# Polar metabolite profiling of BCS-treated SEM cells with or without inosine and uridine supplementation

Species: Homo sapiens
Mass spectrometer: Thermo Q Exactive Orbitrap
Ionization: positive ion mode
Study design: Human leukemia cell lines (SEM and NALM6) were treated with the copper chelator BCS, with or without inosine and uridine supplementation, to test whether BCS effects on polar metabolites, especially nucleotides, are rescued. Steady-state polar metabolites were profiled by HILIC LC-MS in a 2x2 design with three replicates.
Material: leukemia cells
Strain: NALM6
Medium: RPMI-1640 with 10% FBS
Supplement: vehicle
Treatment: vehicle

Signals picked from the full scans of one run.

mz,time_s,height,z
502.244,300,1.3e5,-
144.081,300,1.1e5,-
353.324,300,1.1e5,-
308.279,300,9.2e4,-
150.052,300,9.0e4,-
512.416,300,9.0e4,-
132.081,300,8.5e4,-
274.274,300,8.0e4,-
403.305,302,3.3e5,-
300.201,302,2.5e5,-
71.939,302,2.4e5,-
351.010,302,2.4e5,-
81.045,302,2.1e5,-
123.080,302,2.0e5,-
156.078,302,1.6e5,-
418.007,302,1.1e5,-
419.113,302,9.5e4,-
137.045,303,5.3e5,-
157.072,303,2.7e5,-
107.065,303,2.0e5,-
155.075,303,1.9e5,-
367.005,303,1.6e5,-
818.929,303,1.2e5,-
166.072,303,1.1e5,-
365.994,303,1.1e5,-
206.066,303,1.1e5,-
163.071,303,1.0e5,-
174.112,303,9.8e4,-
748.577,303,9.0e4,-
194.085,303,7.0e4,-
140.044,304,5.2e5,-
146.060,304,1.9e5,-
371.315,304,1.3e5,-
797.623,304,1.0e5,-
164.055,304,9.3e4,-
745.556,304,8.9e4,-
319.020,304,7.6e4,-
104.053,305,9.0e5,-
337.031,305,2.1e5,-
283.175,305,1.7e5,-
270.315,305,1.7e5,-
398.011,305,1.4e5,-
420.319,305,1.3e5,-
157.078,305,1.2e5,-
203.055,305,9.3e4,-
336.310,305,8.6e4,-
260.076,305,8.6e4,-
127.073,306,2.3e5,-
708.488,306,1.6e5,-
72.050,306,1.2e5,-
198.104,306,1.2e5,-
156.020,306,1.2e5,-
681.482,306,1.1e5,-
533.388,306,1.1e5,-
108.060,306,1.0e5,-
348.995,306,8.4e4,-
128.107,306,8.3e4,-
171.076,306,8.1e4,-
364.989,307,5.3e5,-
168.011,307,3.3e5,-
138.055,307,1.7e5,-
172.067,307,1.6e5,-
380.984,307,1.4e5,-
202.108,307,1.2e5,-
830.905,307,1.1e5,-
381.171,307,1.0e5,-
290.058,307,1.0e5,-
164.143,307,8.9e4,-
771.570,307,8.8e4,-
138.043,307,6.7e4,-
87.511,307,6.7e4,-
101.071,308,2.7e5,-
112.087,308,2.0e5,-
119.086,308,1.8e5,-
203.175,308,1.3e5,-
753.560,308,1.3e5,-
159.092,308,1.2e5,-
216.087,308,1.1e5,-
447.347,308,9.8e4,-
108.044,308,8.1e4,-
336.023,308,7.7e4,-
720.588,310,2.9e5,-
157.170,310,1.9e5,-
506.257,310,1.3e5,-
188.128,310,1.0e5,-
556.442,310,8.5e4,-
337.329,310,7.7e4,-
236.149,310,7.5e4,-
766.533,310,7.3e4,-
71.939,311,2.4e5,-
461.207,311,1.3e5,-
665.464,311,1.1e5,-
424.363,311,1.1e5,-
769.591,311,1.0e5,-
809.587,311,1.0e5,-
326.253,311,9.9e4,-
354.248,311,8.2e4,-
237.196,312,3.5e5,-
526.432,312,1.9e5,-
172.141,312,1.6e5,-
256.227,312,9.8e4,-
310.310,312,9.5e4,-
274.274,312,9.0e4,-
237.169,312,8.4e4,-
244.154,312,7.9e4,-
123.100,312,7.4e4,-
158.082,312,6.8e4,-
315.174,312,6.8e4,-
163.133,312,6.4e4,-
204.087,313,5.6e5,-
192.138,313,2.3e5,-
783.571,313,1.2e5,-
791.624,313,1.0e5,-
235.081,313,9.9e4,-
419.113,313,9.6e4,-
836.612,313,7.7e4,-
362.157,314,8.7e4,-
130.061,315,1.3e5,-
113.023,315,1.1e5,-
172.116,315,8.3e4,-
118.090,315,8.1e4,-
736.575,315,8.0e4,-
153.091,315,7.2e4,-
203.139,317,3.0e5,-
160.060,317,1.4e5,-
445.177,317,1.0e5,-
120.102,317,9.2e4,-
155.107,317,7.3e4,-
256.263,317,6.4e4,-
86.060,318,1.1e5,-
484.254,318,9.0e4,-
795.608,318,8.0e4,-
366.300,319,7.6e4,-
830.457,319,7.0e4,-
217.071,320,1.2e5,-
294.116,320,9.1e4,-
283.190,320,6.3e4,-
221.113,321,5.3e5,-
138.076,321,4.9e5,-
134.081,321,2.6e5,-
144.138,321,2.5e5,-
350.326,321,1.4e5,-
299.161,321,7.0e4,-
191.143,321,6.8e4,-
181.159,321,6.4e4,-
90.547,322,1.3e5,-
368.425,322,1.1e5,-
267.083,322,9.8e4,-
350.157,322,9.5e4,-
498.027,322,8.7e4,-
250.109,322,8.2e4,-
138.091,322,7.9e4,-
308.279,322,6.7e4,-
678.015,322,6.4e4,-
306.099,323,5.3e5,1
815.695,323,7.8e4,-
120.070,323,7.0e4,-
280.100,323,6.3e4,-
129.102,325,4.7e5,-
305.102,325,1.7e5,-
517.041,325,1.4e5,-
262.092,325,1.4e5,-
288.088,325,1.2e5,-
414.227,325,1.1e5,-
120.044,325,8.6e4,-
141.066,326,4.2e5,-
152.034,326,9.3e4,-
380.337,326,8.8e4,-
121.069,327,5.8e5,-
84.044,327,5.3e5,-
212.055,327,9.0e4,-
396.979,327,7.9e4,-
273.071,327,7.1e4,-
163.148,327,6.6e4,-
159.076,328,2.4e5,-
158.118,328,1.7e5,-
400.305,328,1.3e5,-
104.059,328,9.0e4,-
276.144,328,8.3e4,-
298.096,328,8.1e4,-
516.038,329,6.7e5,-
72.044,329,3.3e5,-
291.253,329,7.7e4,-
142.050,329,7.5e4,-
203.055,329,7.4e4,-
783.571,329,7.4e4,-
128.143,329,6.7e4,-
163.133,329,6.7e4,-
148.097,330,4.4e5,-
279.071,330,1.0e5,-
95.060,330,7.6e4,-
142.086,330,7.0e4,-
319.082,332,7.9e4,-
238.199,332,7.5e4,-
404.308,332,7.2e4,-
274.274,332,7.2e4,-
173.132,332,6.7e4,-
143.082,333,5.5e5,-
232.081,333,2.5e5,-
233.065,333,1.8e5,-
